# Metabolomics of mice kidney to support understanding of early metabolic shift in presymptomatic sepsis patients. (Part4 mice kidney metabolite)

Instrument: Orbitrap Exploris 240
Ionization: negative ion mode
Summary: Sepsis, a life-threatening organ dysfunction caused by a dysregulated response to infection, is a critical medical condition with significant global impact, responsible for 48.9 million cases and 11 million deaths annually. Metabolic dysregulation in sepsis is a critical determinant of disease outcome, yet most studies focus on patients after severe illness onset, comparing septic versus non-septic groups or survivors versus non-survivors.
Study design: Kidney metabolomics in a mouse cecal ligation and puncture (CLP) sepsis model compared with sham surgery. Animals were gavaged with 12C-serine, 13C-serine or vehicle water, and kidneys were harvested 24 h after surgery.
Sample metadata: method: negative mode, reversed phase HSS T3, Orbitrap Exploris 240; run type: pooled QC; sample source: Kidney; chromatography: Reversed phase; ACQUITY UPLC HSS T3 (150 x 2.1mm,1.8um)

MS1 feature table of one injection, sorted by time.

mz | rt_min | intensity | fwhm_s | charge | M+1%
219.951 | 11.79 | 9.2e4 | 12 | - | -
223.901 | 11.80 | 1.1e5 | 31 | - | -
227.796 | 11.88 | 6.5e4 | 7 | - | -
129.867 | 11.91 | 1.6e5 | 185 | - | -
349.836 | 11.92 | 1.4e5 | 100 | - | -
219.951 | 11.97 | 1.0e5 | 12 | - | -
356.129 | 12.06 | 9.1e4 | 5 | - | -
462.878 | 12.16 | 6.2e4 | 20 | - | -
219.951 | 12.21 | 1.1e5 | 23 | - | -
200.859 | 12.25 | 3.5e5 | 3 | - | -
223.901 | 12.31 | 1.1e5 | 26 | - | -
219.951 | 12.47 | 9.0e4 | 6 | - | -
304.915 | 12.49 | 6.5e4 | 18 | - | -
312.836 | 12.51 | 9.6e4 | 3 | - | -
223.901 | 12.60 | 1.0e5 | 9 | - | -
175.962 | 12.65 | 5.9e4 | 70 | - | -
200.859 | 12.69 | 2.6e5 | 5 | - | -
500.785 | 12.69 | 7.2e4 | 7 | - | -
223.901 | 12.75 | 9.4e4 | 11 | - | -
200.859 | 12.85 | 2.5e5 | 3 | - | -
229.862 | 12.85 | 6.2e4 | 3 | - | -
223.901 | 12.88 | 1.1e5 | 5 | - | -
223.902 | 12.94 | 1.1e5 | 8 | - | -
456.132 | 12.99 | 1.4e5 | 7 | 1 | 25
471.837 | 13.01 | 5.8e4 | 102 | - | -
474.192 | 13.02 | 9.6e4 | 11 | - | -
454.135 | 13.03 | 2.3e5 | 7 | 1 | 27
464.164 | 13.03 | 1.5e5 | 7 | 1 | 27
462.878 | 13.03 | 7.3e4 | 31 | - | -
477.141 | 13.04 | 9.3e4 | 6 | - | -
223.901 | 13.05 | 1.1e5 | 3 | - | -
200.859 | 13.18 | 3.7e5 | 3 | - | -
201.867 | 13.18 | 1.2e5 | 3 | - | -
102.932 | 13.18 | 1.0e5 | 7 | - | -
201.859 | 13.18 | 9.5e4 | 5 | - | -
227.796 | 13.18 | 7.1e4 | 3 | - | -
223.902 | 13.20 | 1.1e5 | 13 | - | -
223.901 | 13.32 | 9.9e4 | 7 | - | -
219.951 | 13.35 | 1.3e5 | 65 | - | -
304.915 | 13.44 | 6.1e4 | 11 | - | -
